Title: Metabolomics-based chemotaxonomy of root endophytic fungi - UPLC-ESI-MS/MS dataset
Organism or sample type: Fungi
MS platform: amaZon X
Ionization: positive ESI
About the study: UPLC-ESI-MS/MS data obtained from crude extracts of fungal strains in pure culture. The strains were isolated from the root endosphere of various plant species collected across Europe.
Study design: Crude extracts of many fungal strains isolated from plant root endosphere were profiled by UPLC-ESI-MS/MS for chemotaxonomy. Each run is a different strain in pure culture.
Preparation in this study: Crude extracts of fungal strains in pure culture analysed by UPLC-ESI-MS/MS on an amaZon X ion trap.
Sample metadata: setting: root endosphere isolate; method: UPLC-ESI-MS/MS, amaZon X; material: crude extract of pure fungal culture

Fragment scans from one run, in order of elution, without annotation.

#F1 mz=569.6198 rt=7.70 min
strong (>30%): 509.2962 510.2894
medium (5-30%): 353.1768 511.2918 534.9461 538.9841 553.0074 555.9520
weak (<5%): 354.1759 510.9973 539.9821 551.2818

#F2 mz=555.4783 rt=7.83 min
strong (>30%): 523.0018 523.9836
medium (5-30%): 511.1988 524.9849 525.9645 539.0208 541.9337
weak (<5%): 493.2115 499.0029 527.0196 536.9644

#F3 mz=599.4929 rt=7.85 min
strong (>30%): 537.1196 555.1840 556.2225 567.0234 568.0299 568.9386 570.9502 580.0745 581.0098 581.2253 586.0364
medium (5-30%): 213.0217 302.1534 353.1276 361.1494 405.1422 436.2020 477.8766 494.0962 496.1803 499.1221 500.9349 514.9671 524.3748 534.0263 536.0131 538.1510 543.0181 557.1692 562.2203 563.9392 574.8342 575.7562 582.3717 582.9266 597.2296

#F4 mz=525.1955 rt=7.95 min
strong (>30%): 479.0155 484.9378 497.0016 498.0380
medium (5-30%): 327.2290 413.1588 440.9631 442.0231 453.1074 455.0447 456.9403 466.9250 469.0090 470.0912 479.9672 480.2578 481.0250 485.9575 486.9157 487.9507 490.4004 502.9652 503.9545 506.9869 508.0447 509.0211
weak (<5%): 354.6779 385.1597 412.9034 453.9630 454.5564 462.1248 483.1919 489.2552 503.5540 508.3054

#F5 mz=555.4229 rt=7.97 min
strong (>30%): 523.0059 524.0426 524.9839 525.9224 527.0332 538.9783 541.9158
medium (5-30%): 392.2427 423.1156 434.3030 441.4213 449.1247 465.1733 468.1571 482.9929 491.0807 492.9250 496.1555 509.1065 511.1841 511.3827 512.0149 513.1339 514.9222 519.3275 527.9974 529.0588 536.1450 537.0458 537.2529 537.8936 538.3900 541.2114 542.2930 544.2949 546.3465

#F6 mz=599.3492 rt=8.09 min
strong (>30%): 234.0917 352.1968 544.7117 555.2152 580.2704
medium (5-30%): 212.1634 338.1465 370.0238 372.3661 388.0598 402.0912 423.2715 430.2094 436.3426 436.8972 449.0531 456.3036 457.9598 471.2582 484.9587 511.1812 520.1666 526.2327 530.9315 537.0697 538.1508 538.9388 557.0851 561.9568 562.9922 565.2142 580.9908 581.2625 581.8237 583.1001 584.0530

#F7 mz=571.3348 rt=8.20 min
strong (>30%): 510.9978 555.9830 556.9757
medium (5-30%): 511.9762 538.9869 539.9926 540.9873 541.9659 558.0172
weak (<5%): 496.9945 513.0392 524.0198

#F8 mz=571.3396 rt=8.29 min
strong (>30%): 555.9661 556.9597
medium (5-30%): 511.0137 512.0289 539.0015 540.0311 541.0042 552.9938 557.9734
weak (<5%): 525.0156

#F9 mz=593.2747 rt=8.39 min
strong (>30%): 561.9387 562.9814 577.2358 577.9412
medium (5-30%): 533.0764 534.0535 537.0359 546.9209 547.9769 559.9385 560.9629 563.9505 565.0146 566.0114 574.2192 574.9207 576.1260 578.9697 579.8828
weak (<5%): 215.0517 239.0193 471.1686 506.0306 520.0254 531.0539 542.9091 557.2698 573.8829

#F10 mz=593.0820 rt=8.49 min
strong (>30%): 561.9589 562.9455 563.9667 574.2539 577.2246
medium (5-30%): 232.1255 233.1609 360.2525 445.2687 533.0243 533.9436 546.9445 547.9746 556.2632 564.9678 573.1944 574.9424 575.2401 575.9830 577.9788
weak (<5%): 214.0987 215.0423 235.2228 332.2427 342.2951 361.2174 446.2617 506.9692 534.9857 558.9991 560.9656 576.2612

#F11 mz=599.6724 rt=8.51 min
strong (>30%): 541.0118 555.1711 569.0220 580.2571 580.9139 581.9536 582.2232 582.8805 585.9415
medium (5-30%): 196.0518 214.0473 279.1575 369.1443 405.1366 415.0375 433.0515 454.3050 455.1783 461.2464 473.3070 502.2321 511.2527 526.9745 537.1924 556.0712 556.2994 557.0162 566.9940 567.9224 571.0189 579.9268 581.1547 581.4617 583.0597 584.1519 589.9915

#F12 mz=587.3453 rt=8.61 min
strong (>30%): 330.9622 526.9966 554.9824
medium (5-30%): 302.9910 331.9897 527.9810 555.9813 558.9525
weak (<5%): 303.9724 441.2412 522.9576 542.2328 556.9916

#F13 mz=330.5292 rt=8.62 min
strong (>30%): 312.2927
medium (5-30%): 294.3069 311.3170 313.3067
weak (<5%): 295.2836

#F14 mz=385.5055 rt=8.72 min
strong (>30%): 367.2427
medium (5-30%): 159.1381 223.1219 225.1641 235.1307 239.1589 241.1568 243.1526 253.1669 255.1687 257.1206 259.1501 265.1642 271.1619 273.1868 309.1486 327.2018 349.2324 355.2272 368.2237
weak (<5%): 201.1550 209.1109 211.1203 213.1765 227.1624 229.1600 275.1874 279.1880 291.2191 293.1575 295.1657 321.1980 331.2088 337.2050 339.2773 350.2094

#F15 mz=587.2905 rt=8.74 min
strong (>30%): 330.9849 391.1128 526.9757 554.9843 571.0234 572.0056
medium (5-30%): 302.9852 307.1007 331.9846 363.1262 441.3207 487.2187 516.3031 522.9802 526.0021 527.9851 528.9227 531.0244 542.1593 553.9792 555.9739 556.9453 570.0554 572.9869 573.9243
weak (<5%): 425.2208 512.9666 545.0514 558.9147

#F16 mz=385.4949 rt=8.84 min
strong (>30%): 367.2127
medium (5-30%): 159.0575 209.1901 223.1079 225.1434 235.1171 237.1888 241.1466 243.1966 253.1071 255.1550 257.1102 259.1901 267.2634 271.1171 309.1455 349.2104 355.1709 368.2002
weak (<5%): 181.0088 183.1487 187.1730 195.0977 201.1343 213.1441 239.0488 242.1092 273.1820 277.1973 279.1037 291.1938 311.1627 319.1685 321.2182 337.2537 350.2356

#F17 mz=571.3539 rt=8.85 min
strong (>30%): 511.0322 555.9694 556.9714
medium (5-30%): 512.0398 538.9709 539.9916 541.0084 557.9944
weak (<5%): 512.9517 555.0203

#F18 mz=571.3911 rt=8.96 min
strong (>30%): 555.9800 556.9466
medium (5-30%): 510.9999 512.0214 538.9614 539.9926 541.0181 554.9956 557.9695
weak (<5%): 527.9589 541.9924

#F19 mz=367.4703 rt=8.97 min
strong (>30%): 253.1022 279.0908 293.2554 349.2267 350.2621
medium (5-30%): 184.9979 185.9591 201.0792 223.1265 225.0588 235.1472 237.1330 239.1610 241.1412 247.1403 249.1209 251.2549 255.0866 257.1152 259.0446 265.0841 283.1226 287.1693 291.1474 292.1181 295.1775 307.1736 309.0533 311.2252 323.1650 324.2571 325.0950 331.2253 339.1713 348.1396 357.2022

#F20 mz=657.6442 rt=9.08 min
strong (>30%): 639.3279 640.2623
medium (5-30%): 214.0337 232.0800 283.1229 339.2863 357.1688 375.2224 398.2385 399.3051 408.2914 426.2473 427.3188 451.1469 452.2170 503.1770 511.2539 512.3251 513.3281 528.2449 531.2076 532.2281 621.3912 622.2689 623.3294 641.2913
weak (<5%): 233.0608 301.0898 382.2139 444.1966 485.2716 493.2202 494.2492 529.2381 614.2733 642.3765

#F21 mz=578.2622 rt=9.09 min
strong (>30%): 280.0690 465.1426
medium (5-30%): 298.0847 393.1762 407.2150 466.1959 547.9309
weak (<5%): 281.0667 346.2689 394.1472 467.2037 479.2397 528.1481 530.9515 548.9655 561.1880

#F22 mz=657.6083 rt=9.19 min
strong (>30%): 232.0883 398.2973 426.2597 511.2938 622.3129 639.3026 640.2761
medium (5-30%): 214.0829 215.0337 233.2125 283.1816 300.0398 301.1929 340.3084 357.2125 375.2615 383.1522 399.2866 408.1918 409.3869 427.2962 444.2922 451.1953 461.2540 475.3026 493.3176 494.2627 512.2695 513.2982 527.2526 529.3235 531.1495 623.2740 629.2192 641.2653 641.4149

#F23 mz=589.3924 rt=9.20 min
strong (>30%): 443.2611 461.2575 544.2695 545.3153 572.2645
medium (5-30%): 280.1226 308.0743 325.0568 330.2491 375.2191 376.1977 421.2189 442.2401 444.2805 462.2509 463.2749 530.9786 556.0082 557.0546 571.2693 573.2571
weak (<5%): 331.9080 334.0585 357.1604 359.0667 381.1481 385.2193 404.2163 527.0983 527.8705 528.2916 533.0211 546.3443 557.9470 560.9681 570.9025

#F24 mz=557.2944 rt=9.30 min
strong (>30%): 525.0144 526.0413 539.0117 540.0083
medium (5-30%): 513.0624 527.0453 541.0181
weak (<5%): 511.0381

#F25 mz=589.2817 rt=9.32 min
strong (>30%): 443.2433 461.2940 531.0031 544.2426 545.2975 555.9902 556.9655 571.0134 571.2852 572.2554
medium (5-30%): 232.0337 325.0168 331.0153 357.2435 375.1419 391.1746 421.0725 442.3876 462.3119 484.2097 503.2511 524.4738 527.1376 528.0943 529.0222 531.9631 532.9181 544.4312 554.2599 557.9652 563.0319 569.9919 570.2382 572.9713 573.2424 573.9883

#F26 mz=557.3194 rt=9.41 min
strong (>30%): 525.0320 526.0228 539.0183 540.0241
medium (5-30%): 287.0148 513.0299 527.0366 540.9985
weak (<5%): 273.0317 555.2378

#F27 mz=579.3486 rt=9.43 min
strong (>30%): 547.9963 548.9781
medium (5-30%): 480.2697 531.0084 531.9796 546.9958 550.0266 560.9622 570.2086
weak (<5%): 571.1710

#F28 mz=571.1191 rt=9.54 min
strong (>30%): 511.0044 555.9709 556.9927
medium (5-30%): 182.0852 511.9349 539.0019 540.0319 540.9840 552.9891 553.9974 557.9878
weak (<5%): 168.1360 542.0347 542.2567

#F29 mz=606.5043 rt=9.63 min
strong (>30%): 308.1117 336.1382 421.2039 493.1850 521.2122
medium (5-30%): 309.0912 326.1042 337.1061 393.1478 422.2089 494.2127 522.1967
weak (<5%): 218.0711

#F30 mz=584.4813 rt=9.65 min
strong (>30%): 186.0672 196.0993 214.0852 399.1768 471.2393
medium (5-30%): 168.0657 197.0787 215.1170 240.0348 286.1636 371.1683 371.9648 400.1666 416.8006 417.1329 472.2282 499.2922 556.2255
weak (<5%): 186.9048 187.1571 285.9524 304.1503 314.1540 557.3444 566.2718

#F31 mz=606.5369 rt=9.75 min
strong (>30%): 308.1027 421.2223 493.2099 521.2284
medium (5-30%): 280.0706 309.1497 326.0944 336.1248 337.1720 393.1096 422.2083 479.2266 494.2263 522.2027
weak (<5%): 236.0751 294.0117 394.1339 562.3608

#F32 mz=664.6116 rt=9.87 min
strong (>30%): 646.2933 647.2394
medium (5-30%): 551.2646 553.2151 606.2422 607.2728 648.2590
weak (<5%): 533.1926 549.2262 620.2493

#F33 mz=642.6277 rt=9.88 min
strong (>30%): 624.2634
medium (5-30%): 196.0897 399.2517 411.1908 429.1115 529.2215 542.2521 543.2980 556.2704 570.2241 584.2659 598.2260 599.2398 625.2956
weak (<5%): 214.1668 228.1425 371.3405 400.2129 430.1658 497.2817 513.1610 515.2694 530.2447 553.2841 626.2208

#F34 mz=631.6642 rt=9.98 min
strong (>30%): 232.0801 275.2383 613.2836 614.2970 615.2505
medium (5-30%): 198.1376 214.1066 214.9191 215.1956 220.2101 243.1819 247.0792 266.0657 276.2817 283.0837 301.0132 313.3208 317.2291 331.2266 373.2776 377.1786 382.2061 400.2197 467.2148 478.2800 485.3469 502.2891 557.2799 595.3795 596.2928 597.1868 616.3453
weak (<5%): 261.2458 349.2780 401.2493 450.1209

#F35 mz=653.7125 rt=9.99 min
strong (>30%): 507.3710 509.2626 525.3030 527.3934 608.3167 609.3054 610.3112 636.3100 638.3188
medium (5-30%): 254.0108 350.0278 357.1116 360.1959 362.1051 390.1493 396.2348 405.1620 407.0700 423.1802 439.2217 441.2267 506.3127 508.3151 511.1631 512.3167 526.3192 566.3535 567.3318 625.3342 635.2386 637.2651
weak (<5%): 220.9772 364.0877 444.2709 511.4035 548.1883

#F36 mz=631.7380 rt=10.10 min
strong (>30%): 275.2547 400.2607 613.3547 614.3204 615.2301
medium (5-30%): 214.0526 232.1055 233.1891 247.0646 261.1654 276.1639 301.0338 331.1703 332.0776 349.3500 372.2968 377.1161 383.2499 414.2717 467.2594 468.2178 478.2401 485.2169 501.2487 570.0737 585.2272 586.3752 587.4472 595.2257 595.6887 596.2828 598.2841 612.0658 613.9282 615.8277 616.2562

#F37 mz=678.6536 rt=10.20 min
strong (>30%): 620.2723 660.2965 661.2868
medium (5-30%): 507.1526 565.2629 621.2939 622.2880 634.2684 662.2891
weak (<5%): 352.1249 503.2103 566.2384 567.1831

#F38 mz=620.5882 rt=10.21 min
strong (>30%): 308.1122 350.1500 435.2057 493.2367 507.2183 535.2186
medium (5-30%): 294.0837 309.1445 310.1962 322.1822 351.1780 393.1496 407.2492 421.1356 436.2418 494.2156 508.2032 536.2202
weak (<5%): 232.0816 326.2067 336.1136 394.2579 463.1249 521.2039 537.2805

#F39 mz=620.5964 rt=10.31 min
strong (>30%): 493.1731 507.2236
medium (5-30%): 280.0656 294.1212 308.1048 322.1500 393.1596 407.1614 421.1854 435.2022 494.1998 508.2400 509.1564 535.2479
weak (<5%): 208.0975 218.0625 309.0926 436.1615

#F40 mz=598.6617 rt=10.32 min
strong (>30%): 168.1018 182.1115 186.0981 196.0885 210.1200 413.1706 471.2176 485.2205 570.2955 571.2790
medium (5-30%): 169.0998 183.0814 200.0780 201.0825 211.0689 214.1273 228.0608 232.0569 286.1469 371.1359 372.1864 385.1930 386.1705 388.8392 399.2081 400.1823 403.1154 414.2236 414.3835 431.1940 467.1468 468.2739 472.1458 486.2773 537.2358 555.1809
